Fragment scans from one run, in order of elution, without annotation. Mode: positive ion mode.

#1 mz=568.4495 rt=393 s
m/z	RelativeIntensity
102.0934	404
109.0987	171
113.0845	167
123.1157	426
158.8517	204
181.0165	171
207.9991	171
235.1431	185
275.1859	185
301.1523	313
309.2121	189
310.2069	164
311.2928	615
312.2083	171
312.2970	229
319.8404	178
366.7903	164
368.3488	1000
369.2007	207
369.3547	469
394.3529	276
566.7222	211

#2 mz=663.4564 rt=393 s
m/z	RelativeIntensity
137.0668	247
158.9621	187
176.9716	274
205.8031	178
228.1905	251
264.1809	178
295.0798	201
309.2016	224
309.2856	215
327.0749	219
357.2169	215
359.1531	192
375.2862	210
382.9168	205
396.7892	201
398.2217	178
419.7755	224
547.1681	224
551.3404	219
552.3343	283
628.3968	219
663.4660	1000

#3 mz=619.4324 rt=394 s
m/z	RelativeIntensity
129.0502	108
176.1068	116
184.8933	136
197.9193	111
281.2114	93
313.1992	121
316.8219	146
334.6925	91
352.7057	103
390.7383	91
437.2345	146
454.3351	98
461.8584	93
465.2696	98
472.9950	121
485.9477	111
561.3994	106
562.3477	101
574.7535	128
596.0772	103
603.3154	93
619.4365	1000

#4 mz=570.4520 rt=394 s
m/z	RelativeIntensity
73.9977	420
101.9515	305
102.0892	344
117.9555	290
123.1145	321
124.1325	336
133.0867	718
156.0967	412
177.1146	344
178.1093	298
195.7746	290
239.1369	321
259.8990	366
266.9998	305
267.9894	298
271.2085	328
293.2126	443
311.2891	1000
368.1677	405
368.3528	725
393.2219	351
567.2957	374

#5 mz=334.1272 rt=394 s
m/z	RelativeIntensity
70.9411	467
95.0872	571
107.0481	705
117.0687	514
120.0835	476
129.0592	400
130.0016	400
139.9480	448
143.0187	428
145.0635	400
158.8968	581
227.0284	419
237.1158	467
238.1001	514
242.8168	514
244.8432	543
246.0594	495
253.1535	438
266.1269	724
267.1266	495
281.1490	1000
290.1158	457

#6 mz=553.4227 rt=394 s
m/z	RelativeIntensity
91.8659	875
99.0463	719
107.0872	672
131.9630	782
166.9370	735
186.9314	704
204.1873	688
205.0785	672
229.1899	829
340.3200	672
355.8940	750
369.3411	812
384.7691	766
385.1577	657
394.7974	704
429.4259	766
486.2988	907
545.8002	829
550.6426	641
551.2823	907
551.3497	672
553.4168	1000

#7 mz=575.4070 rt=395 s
m/z	RelativeIntensity
105.0681	73
117.0881	63
128.9441	53
133.0996	73
134.0312	65
169.0966	54
251.0836	56
281.2083	60
384.8749	66
393.2126	131
401.1986	54
405.2154	84
420.1022	59
454.8745	57
464.2401	53
464.8064	84
525.7056	60
564.0109	72
565.6902	59
566.6658	62
570.9857	59
575.4092	1000

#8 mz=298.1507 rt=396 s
m/z	RelativeIntensity
81.1162	265
90.0758	243
106.0353	271
135.0540	232
135.0818	221
135.1165	254
136.0503	249
149.0875	227
163.1095	215
166.0639	315
170.0997	221
171.0668	249
185.0803	215
186.2220	232
198.1155	265
199.0704	254
200.0618	221
240.0953	243
242.0922	1000
243.0968	376
254.0602	260
296.2232	260

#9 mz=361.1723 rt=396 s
m/z	RelativeIntensity
55.9441	262
103.1307	157
133.0649	1000
139.1088	304
154.0569	209
157.1081	267
165.0677	26
166.0793	167
173.0484	173
183.0980	131
189.1241	607
189.9316	340
190.1346	178
212.1100	173
239.0971	199
271.1727	241
284.1867	178
325.2061	126
359.1534	162
359.2025	152

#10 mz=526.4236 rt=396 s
m/z	RelativeIntensity
119.0867	488
133.0881	1000
173.1270	390
184.8989	390
188.1255	500
188.1446	476
226.8307	402
253.9936	439
288.1599	659
288.3254	476
290.1345	451
308.1598	439
324.8508	537
326.9276	598
347.0099	390
357.1495	488
358.7914	439
374.8279	415
383.3574	427
413.2724	427
457.2931	659
509.3014	524

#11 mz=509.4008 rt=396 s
m/z	RelativeIntensity
46.9879	180
61.9762	230
106.0681	175
110.0906	184
121.0649	1000
122.0722	194
133.0812	180
170.9939	184
214.1120	230
215.0304	207
216.1175	184
235.0639	304
242.1280	779
249.1634	189
321.9515	175
322.1086	226
327.2084	221
400.9156	226
402.8229	217
465.1712	194
492.4504	175
499.3160	175

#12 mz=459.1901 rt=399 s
m/z	RelativeIntensity
75.0388	590
150.9570	558
188.1005	558
202.1133	590
204.0164	623
224.1611	590
238.0431	606
244.1364	606
257.1176	967
283.1033	688
284.8038	558
311.1818	836
313.0067	1000
318.3147	787
367.2359	639
370.7611	705
374.2993	492
380.7733	492
393.1375	541
435.2649	590
456.4370	508
457.3528	590

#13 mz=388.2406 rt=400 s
m/z	RelativeIntensity
101.0051	222
121.0998	429
125.0545	231
135.1000	222
148.1099	396
149.1164	198
166.0611	236
167.1092	193
176.1069	1000
177.1118	189
199.9150	231
230.0795	170
276.1187	203
277.1206	245
294.1264	179
296.3220	179
310.8555	222
328.2059	175
332.1663	175
338.3764	396
365.6777	203
386.3791	175

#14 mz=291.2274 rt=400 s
m/z	RelativeIntensity
97.0105	398
101.9474	336
107.0727	258
117.0427	258
120.0834	102
133.0971	406
146.9755	281
150.0317	148
159.0824	266
161.0945	352
178.0030	391
179.1065	1000
180.1137	297
181.1048	305
202.1162	305
223.9915	227
231.2009	320
238.9890	258
245.1203	242
249.1850	391
289.2687	312

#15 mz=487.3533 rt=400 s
m/z	RelativeIntensity
105.0659	349
160.1159	317
162.9314	278
162.9720	278
212.9918	286
234.8957	254
248.1618	325
256.8274	254
278.9926	413
298.1717	357
309.1593	262
315.2117	349
370.1024	310
379.2253	357
401.3056	278
424.7774	317
470.2153	492
470.2498	302
479.0526	294
480.9233	349
485.1579	262
487.3548	1000

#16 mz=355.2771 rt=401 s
m/z	RelativeIntensity
99.0701	227
133.0650	292
151.1456	157
156.0768	216
161.1301	238
165.0445	260
202.9179	254
206.8553	146
222.0743	173
227.9741	184
234.1278	200
239.0999	205
253.0616	168
265.9178	157
274.0809	130
277.7640	103
280.1742	286
312.2575	308
319.1253	216
329.1985	184
353.3022	184
355.2815	1000

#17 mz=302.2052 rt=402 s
m/z	RelativeIntensity
91.0543	1000
112.9216	385
141.0025	422
147.1156	275
157.8848	275
158.0999	459
168.0859	321
174.0893	349
203.8774	367
210.9865	293
212.2303	358
213.2418	523
218.1792	542
219.8582	275
228.0733	385
244.1678	376
248.1619	293
255.0063	321
258.2170	321
284.1327	367
287.1232	367
300.2479	330

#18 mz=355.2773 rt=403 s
m/z	RelativeIntensity
97.0635	193
105.0700	229
111.1162	172
149.1602	250
161.9218	182
212.0431	245
246.8530	224
250.9667	245
252.1126	224
285.8464	141
291.1473	224
309.3730	292
326.1612	161
328.2025	203
338.2448	130
342.2835	193
353.2216	151
355.2810	1000

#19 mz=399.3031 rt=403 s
m/z	RelativeIntensity
95.0795	109
104.0517	201
107.0852	177
110.0989	184
133.1024	190
140.1058	109
149.1335	99
171.0979	119
172.1147	190
218.1351	119
230.1400	126
254.1329	153
269.2257	170
296.1201	119
296.1646	126
306.7529	156
341.7351	163
353.1880	143
358.1579	146
396.4244	180
397.2253	112
399.3066	1000

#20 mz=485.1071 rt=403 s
m/z	RelativeIntensity
107.0831	645
121.0276	447
141.0711	566
158.9645	553
203.0597	579
208.0966	592
214.1117	645
220.9382	540
226.0488	553
244.0589	592
285.0763	500
311.2173	500
333.8300	566
334.9292	631
336.0082	447
351.2343	579
356.2281	592
365.7427	460
425.4302	500
465.0463	619
483.3735	947
485.1062	1000

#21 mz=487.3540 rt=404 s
m/z	RelativeIntensity
109.1049	134
164.9473	95
165.0522	102
169.9309	163
172.9933	104
174.0657	112
182.0329	134
237.1220	95
250.1727	107
250.8564	95
257.8206	92
265.1848	109
278.9928	117
281.2047	124
302.7536	97
330.2756	151
338.8895	95
339.1534	121
424.2829	112
449.1781	95
464.7802	95
487.3567	1000

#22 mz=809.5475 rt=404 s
m/z	RelativeIntensity
219.1682	195
242.8385	151
298.9354	151
301.1419	134
305.1445	216
305.1967	178
309.2121	137
320.8593	151
385.8397	151
398.7740	130
489.2264	123
503.4157	192
508.4479	123
523.4849	161
526.4081	134
621.3416	168
646.6949	147
650.6185	134
774.9758	130
796.0847	158
807.3222	134
809.5593	1000

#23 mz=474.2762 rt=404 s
m/z	RelativeIntensity
93.0602	769
109.9840	538
110.0675	513
121.0626	525
121.1020	654
135.1001	538
137.0062	846
143.0568	641
147.1204	1000
149.1262	525
174.9676	551
185.1153	654
232.1584	679
232.9172	641
259.2383	500
293.1580	525
306.8541	525
362.1506	551
414.2477	525
415.2608	538
417.2428	603
472.4151	564

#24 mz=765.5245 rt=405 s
m/z	RelativeIntensity
126.9760	85
133.0833	85
135.0052	93
146.8235	85
195.1371	105
208.1194	95
234.9475	99
234.9814	91
236.9807	87
246.0653	87
325.0798	113
389.2992	89
415.3377	85
428.9512	85
429.2028	101
501.1001	83
588.4088	87
677.4205	85
706.4085	83
709.3683	93
718.9218	93
765.5320	1000

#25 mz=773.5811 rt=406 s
m/z	RelativeIntensity
158.9569	219
163.1168	219
203.1503	214
219.1766	1000
220.1752	240
249.1189	219
250.1693	255
284.1861	266
342.8432	255
372.1691	240
451.1963	286
462.2258	214
465.1617	219
483.2569	214
537.8630	214
566.4183	245
594.7167	255
710.4560	302
769.6371	240
770.5127	224
771.4847	255
773.5748	573

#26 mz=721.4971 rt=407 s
m/z	RelativeIntensity
99.0759	48
115.0721	45
118.9844	57
171.1264	56
273.1653	49
355.2480	62
368.2132	44
369.2872	46
394.3937	44
400.0983	53
405.2146	43
405.2466	42
437.8851	44
481.3948	40
552.2683	44
577.6100	58
607.8848	47
618.6647	47
627.2541	42
645.7886	44
679.6501	54
721.5060	1000

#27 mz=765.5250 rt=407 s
m/z	RelativeIntensity
123.9329	143
184.8985	129
186.8605	132
186.9802	114
221.8843	146
226.9502	108
315.1657	164
328.0148	117
340.1214	120
344.8399	108
364.7723	149
380.3968	137
405.2106	129
433.8212	132
483.8040	120
485.7279	126
487.3260	120
633.7513	114
737.1005	129
763.4268	111
763.6577	111
765.5292	1000

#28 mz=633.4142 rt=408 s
m/z	RelativeIntensity
166.0431	467
249.1881	400
273.1785	333
292.2281	267
316.1700	500
330.7674	489
336.2269	144
341.9004	167
376.7564	244
391.2220	422
438.1809	278
457.7606	367
475.1657	344
591.4351	256
592.4473	278
631.4186	456
631.4935	267
631.5385	478
633.4218	1000

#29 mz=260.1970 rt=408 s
m/z	RelativeIntensity
73.9891	66
79.0960	59
105.0680	54
117.0692	62
126.0515	56
132.0819	54
133.0857	62
162.0891	56
186.1227	55
187.9970	62
188.1056	56
198.1237	56
199.8983	56
214.1234	58
229.1449	93
230.1547	131
231.1557	55
235.1149	72
244.1689	1000
245.1742	303
246.1718	96
260.1996	532

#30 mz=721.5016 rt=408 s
m/z	RelativeIntensity
149.0679	55
243.9377	69
303.1902	51
333.2557	53
346.7798	48
370.0759	47
375.3209	49
393.2209	51
399.0682	64
401.8284	61
415.2368	55
432.0780	60
479.2054	68
499.3418	68
502.7818	51
525.4176	56
578.9077	62
616.0145	59
656.9343	51
696.3359	53
719.4866	48
721.5028	1000

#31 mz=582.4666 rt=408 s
m/z	RelativeIntensity
76.8830	56
95.0833	56
102.0895	261
109.1007	65
122.9269	76
128.1079	73
165.0573	63
175.8982	69
184.8933	58
191.0632	54
240.9316	70
311.2917	910
312.2994	295
314.3150	56
328.3323	100
368.3513	1000
369.3519	375
375.7336	77
394.3693	67
402.1517	57
435.1367	63
485.4301	56

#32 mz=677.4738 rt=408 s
m/z	RelativeIntensity
163.1068	36
186.1241	41
224.1078	37
328.8520	40
331.1660	34
335.1223	41
336.8991	33
405.2310	33
416.1905	33
461.2126	40
463.2710	43
469.2191	33
486.5182	33
514.1457	35
521.2604	37
526.2254	38
533.4643	43
549.5778	36
557.4496	36
659.9221	43
675.4410	36
677.4777	1000

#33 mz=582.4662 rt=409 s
m/z	RelativeIntensity
102.0909	311
115.0368	125
123.1159	250
124.1225	56
133.0994	57
144.0655	54
152.0989	58
177.1569	64
186.0914	72
230.1278	70
295.3020	56
309.1454	58
311.2925	820
311.3542	70
312.2957	229
328.3292	83
368.3506	1000
369.3545	497
394.3669	158
395.3749	63
396.3722	98
582.4698	99

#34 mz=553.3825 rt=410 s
m/z	RelativeIntensity
59.0468	292
123.1145	286
217.1162	279
235.1216	279
250.9099	292
251.1716	326
263.1923	272
269.8726	333
272.8366	286
298.1512	354
309.2050	381
313.1768	1000
314.1759	415
315.1906	272
329.8596	388
385.2181	361
409.1589	292
479.3360	292
481.2946	326
551.2961	299
551.4036	292
551.4379	354

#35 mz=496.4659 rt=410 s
m/z	RelativeIntensity
74.0525	394
102.0922	344
107.9664	385
121.0877	533
159.0850	492
165.1774	361
184.8864	336
185.0866	688
233.0903	336
311.2909	361
312.9965	353
339.3266	688
340.3320	426
383.1658	328
396.3849	1000
397.3799	738
411.2027	353
435.2736	336
440.3922	361
449.3003	312
455.3834	377
493.3851	672

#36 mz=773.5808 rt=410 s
m/z	RelativeIntensity
203.1398	188
216.1523	184
219.1712	915
219.2094	247
240.1844	184
243.1393	193
255.2287	202
264.8930	179
301.1319	220
312.2891	175
329.2016	193
337.2388	197
359.9682	238
397.2054	206
482.3213	229
521.3102	188
547.3355	220
566.0825	197
674.6574	206
770.8419	193
771.5710	471
773.5901	1000

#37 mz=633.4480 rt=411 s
m/z	RelativeIntensity
107.0747	27
233.1355	20
281.9522	21
303.9386	19
362.2067	18
369.7612	19
385.1355	20
435.6509	18
437.2368	34
447.3146	21
449.8440	18
481.1317	18
491.9191	21
504.1563	22
508.7296	20
586.5027	19
612.3729	25
614.6605	24
617.1896	22
630.3979	25
631.0377	24
633.4504	1000

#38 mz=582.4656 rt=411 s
m/z	RelativeIntensity
102.0911	391
123.1156	246
128.1088	151
179.1491	169
221.1080	132
236.9836	138
254.2594	132
267.2562	135
311.2483	141
311.2931	748
312.3003	431
313.3017	135
368.3510	1000
369.1644	132
369.3484	646
429.2725	135
439.3729	138
450.4352	175
484.0006	135
522.4188	138
551.3700	160
582.4642	274

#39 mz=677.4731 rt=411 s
m/z	RelativeIntensity
177.1195	132
209.0046	181
218.1318	168
247.2060	145
320.8622	113
321.0904	113
332.8155	106
338.3504	168
341.0541	106
365.1598	113
393.2241	106
412.7857	123
415.1305	106
428.8643	116
434.7706	123
481.2587	123
495.1602	139
548.0706	126
582.0283	110
654.4458	116
675.3568	161
677.4816	1000

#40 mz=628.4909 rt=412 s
m/z	RelativeIntensity
133.0836	1000
176.8865	634
184.8929	620
211.0902	620
240.9126	620
242.1035	493
243.0893	648
268.0019	535
273.0795	521
311.2869	591
315.7982	676
340.3487	662
356.8025	549
363.1695	563
374.0988	507
450.8154	747
461.4084	732
488.2882	578
565.4850	535
568.9597	507
585.4090	591
598.4011	620

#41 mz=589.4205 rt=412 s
m/z	RelativeIntensity
106.9841	43
157.0977	41
241.0732	53
252.8743	43
274.0771	62
288.9299	43
320.8729	50
324.2439	49
356.2237	41
359.2430	39
414.9156	56
456.4579	43
467.3575	43
484.2984	41
512.7781	41
520.2101	54
520.2419	42
532.5901	63
545.3734	57
563.3524	40
587.6794	42
589.4240	1000

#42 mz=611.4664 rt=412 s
m/z	RelativeIntensity
111.1139	946
133.0808	661
134.0897	732
149.0433	589
173.1160	964
185.8631	911
201.0703	768
224.9037	643
248.8455	804
293.8718	1000
332.3219	857
334.2150	732
341.0247	607
360.9993	714
371.1595	661
379.8608	821
419.8195	839
497.2872	679
519.2572	625
574.4374	661
609.3840	625
609.5686	607

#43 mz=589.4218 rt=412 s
m/z	RelativeIntensity
112.0811	31
115.0720	26
123.0347	21
133.1037	25
151.0742	21
185.8956	23
301.2275	23
330.2169	24
346.2158	25
349.8473	25
405.9315	23
446.8893	24
486.3590	25
520.3643	23
527.2977	25
542.6738	26
545.3734	37
568.4231	26
586.7434	25
587.3196	30
587.4234	38
589.4265	1000

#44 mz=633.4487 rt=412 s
m/z	RelativeIntensity
129.9899	49
142.0820	42
175.1278	53
218.8437	43
222.0293	55
308.9873	58
317.2144	56
337.7318	43
351.2224	60
380.7534	46
398.4313	63
427.1429	45
435.3267	46
437.1933	43
515.3592	46
541.9646	44
598.8878	49
621.0424	43
630.7924	51
631.2224	44
631.4375	49
633.4515	1000

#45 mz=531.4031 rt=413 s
m/z	RelativeIntensity
55.9201	304
101.0569	417
105.0003	1000
106.0001	461
109.1026	383
115.0186	409
146.0934	383
154.0835	452
159.1248	409
181.9922	530
192.0738	487
242.0693	287
254.1101	313
271.1521	304
309.1518	287
351.0545	287
356.1372	400
387.2749	383
402.3064	452
425.4095	304
512.3092	322
516.5482	478

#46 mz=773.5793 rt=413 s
m/z	RelativeIntensity
104.8842	332
147.9203	223
155.0561	272
169.0339	283
170.0992	266
219.1723	1000
220.1720	397
249.1280	250
259.0230	217
279.1783	212
305.1806	207
317.1046	207
399.2462	207
439.2809	212
447.2849	207
447.7523	250
486.2800	207
514.0812	212
631.5775	272
671.2998	212
733.1868	223
773.5826	832

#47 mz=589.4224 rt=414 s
m/z	RelativeIntensity
118.9062	35
133.0901	32
168.9617	30
194.2012	34
205.1268	35
207.0211	37
250.1693	52
263.7861	30
265.0938	40
298.3400	44
321.8759	32
334.2002	31
394.2088	48
476.7985	32
477.2506	31
549.4018	39
554.3517	32
563.3907	34
586.5779	36
587.4001	38
587.4339	31
589.4258	1000

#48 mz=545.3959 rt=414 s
m/z	RelativeIntensity
149.1358	34
179.1013	46
214.9632	34
220.2005	33
228.1422	31
251.1052	33
279.3084	48
303.0547	31
310.9642	34
316.9632	32
349.1742	36
350.1717	39
375.2665	32
395.4774	49
405.9882	36
412.2970	41
481.7529	31
496.4593	35
508.3082	31
518.7816	42
543.3459	37
545.4014	1000

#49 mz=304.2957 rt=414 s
m/z	RelativeIntensity
91.0587	474
115.0572	577
116.9544	505
119.0821	454
120.0790	412
120.9990	278
134.1116	773
135.0260	258
154.9968	351
174.0996	175
179.0134	361
196.9653	443
200.1120	454
212.2348	1000
231.1312	217
244.1987	320
246.1340	278
259.1323	247
262.0820	299
278.1653	412
300.8274	381

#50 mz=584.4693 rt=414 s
m/z	RelativeIntensity
95.0813	232
102.0942	268
184.8790	216
216.1288	290
216.1639	237
220.9336	216
221.0812	221
221.1348	205
231.1403	258
237.0267	221
240.0362	221
269.2254	221
271.0771	226
297.2443	205
306.1150	305
311.2926	205
313.2921	200
363.2040	242
363.9934	284
368.3507	1000
528.2999	226
566.6505	300

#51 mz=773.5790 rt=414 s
m/z	RelativeIntensity
147.0816	194
203.1485	269
211.9241	158
219.1725	506
220.1687	237
226.9532	158
249.1221	150
278.2483	170
305.1907	162
313.1794	154
369.8955	150
408.7722	150
425.2081	213
440.2624	174
467.7410	158
510.1183	154
511.3598	158
623.2724	154
709.6552	154
715.5219	154
772.0190	206
773.5858	1000

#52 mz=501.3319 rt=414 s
m/z	RelativeIntensity
107.0459	792
149.8147	830
163.1473	962
191.1703	604
230.9225	755
232.0217	698
247.1969	604
252.9157	1000
252.9410	566
282.9728	604
294.7240	717
305.1685	830
319.1498	736
331.3323	736
360.2475	660
369.2565	566
380.1561	792
403.8894	641
417.2464	736
482.4827	811
498.5148	811
499.1193	604

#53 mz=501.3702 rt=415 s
m/z	RelativeIntensity
106.0700	39
160.9760	35
178.8938	39
184.8959	57
247.1595	34
248.1872	44
250.1412	48
262.0371	47
269.8040	34
283.2677	38
308.2223	46
314.7844	36
361.4085	35
415.1839	39
429.1866	36
452.3474	38
452.7242	43
465.2436	37
467.8705	47
473.0771	36
493.9571	47
501.3725	1000

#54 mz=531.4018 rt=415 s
m/z	RelativeIntensity
104.9993	1000
106.0147	166
119.0844	170
130.0765	166
137.1250	201
177.0192	236
215.1694	214
255.1715	166
263.1305	210
271.2018	162
278.2186	218
278.2418	157
279.2321	223
280.2341	197
301.1798	166
323.8646	262
354.8432	175
366.1957	183
372.9223	179
491.3109	245
512.3328	162
531.3947	336

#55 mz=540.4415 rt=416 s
m/z	RelativeIntensity
116.1101	594
119.0865	1000
134.0979	906
151.1431	672
183.1005	719
192.9441	609
221.9260	625
273.1754	734
275.1792	703
280.2574	625
285.1233	797
318.1943	625
321.1552	594
342.8877	578
378.2416	594
386.2814	719
426.2269	719
489.4640	688
494.1739	594
497.3781	969
521.5056	594
538.0158	906

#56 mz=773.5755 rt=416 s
m/z	RelativeIntensity
83.8967	295
116.1079	278
132.9823	267
203.1646	233
219.1731	733
220.1791	409
226.9444	233
228.1393	301
238.1344	267
271.1822	250
396.8128	250
453.2690	261
455.3070	261
509.3412	352
511.3577	455
515.4326	273
551.3102	256
554.2302	250
555.4117	256
589.8682	239
722.4382	341
773.5864	1000

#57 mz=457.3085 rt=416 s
m/z	RelativeIntensity
107.0831	561
109.0217	667
109.0612	667
109.0986	649
121.1064	930
173.1268	719
176.1411	789
179.0695	649
235.0606	789
235.1369	509
249.1882	754
255.0730	596
261.1261	596
275.1330	1000
294.9259	544
301.1418	701
303.1381	474
311.1259	789
337.7215	649
345.3615	649
360.1986	631
433.2910	965

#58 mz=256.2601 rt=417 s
m/z	RelativeIntensity
86.9225	352
102.0882	391
109.0965	438
139.1086	328
154.0715	453
156.0816	414
158.0848	375
158.1549	258
168.0807	367
171.1011	734
172.1041	266
172.1643	281
180.0696	398
181.0753	344
182.8985	391
186.0849	359
209.0451	344
211.1252	297
212.1386	375
228.1723	266
242.1905	281
256.2585	1000

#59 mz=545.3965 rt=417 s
m/z	RelativeIntensity
124.0837	129
180.0616	116
208.9588	171
240.0270	106
261.1388	158
277.2201	119
307.1084	145
337.1547	132
346.7832	119
359.0963	129
376.2428	110
398.9287	126
400.8074	113
404.9102	123
447.2646	148
448.3176	132
457.0923	113
498.9639	139
503.2769	148
505.3286	171
509.3635	123
545.4003	1000

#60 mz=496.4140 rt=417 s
m/z	RelativeIntensity
107.0830	637
133.0833	712
147.1131	637
158.9614	667
165.0597	697
177.1118	849
184.8932	621
189.1585	667
252.8746	712
254.1550	606
280.9675	667
283.2609	546
299.8203	546
304.0084	1000
399.2986	652
406.6905	803
418.6830	697
424.3509	682
455.1832	743
471.8698	727
482.6840	591
494.4790	773

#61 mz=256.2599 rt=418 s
m/z	RelativeIntensity
90.9466	823
109.1006	968
111.0511	629
116.1100	694
117.9510	661
123.1409	855
135.1162	710
137.0946	726
153.0700	613
158.0948	661
168.9151	758
171.1039	1000
172.1015	791
181.0913	597
185.1097	726
188.0650	726
192.8666	661
196.1118	629
199.1277	774
224.1225	823
242.1904	726
254.1612	629

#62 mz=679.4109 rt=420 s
m/z	RelativeIntensity
115.0722	76
173.1163	59
203.1278	59
206.9214	60
219.1669	105
231.0256	58
297.2823	88
326.7582	54
331.7096	55
335.1514	56
356.7355	66
360.1496	55
383.1519	59
401.2319	54
455.2009	59
471.4897	56
539.4065	68
553.8790	62
637.5104	56
677.3898	109
677.4827	59
679.4168	1000

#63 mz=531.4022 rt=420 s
m/z	RelativeIntensity
80.0833	326
105.0006	1000
106.9946	229
107.0831	234
111.0826	400
119.0877	257
122.1007	251
124.9922	257
166.0561	314
225.1041	217
235.0973	303
237.1526	257
237.8796	206
259.1486	229
268.2044	234
330.3154	211
360.2856	234
389.2603	234
476.2689	229
478.2908	211
493.2585	286
529.2798	217

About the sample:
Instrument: maXis
Sample: dose: 10 µM; extract: methanol; run type: standard
Data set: NIH Pharmacologically Active Library
Repository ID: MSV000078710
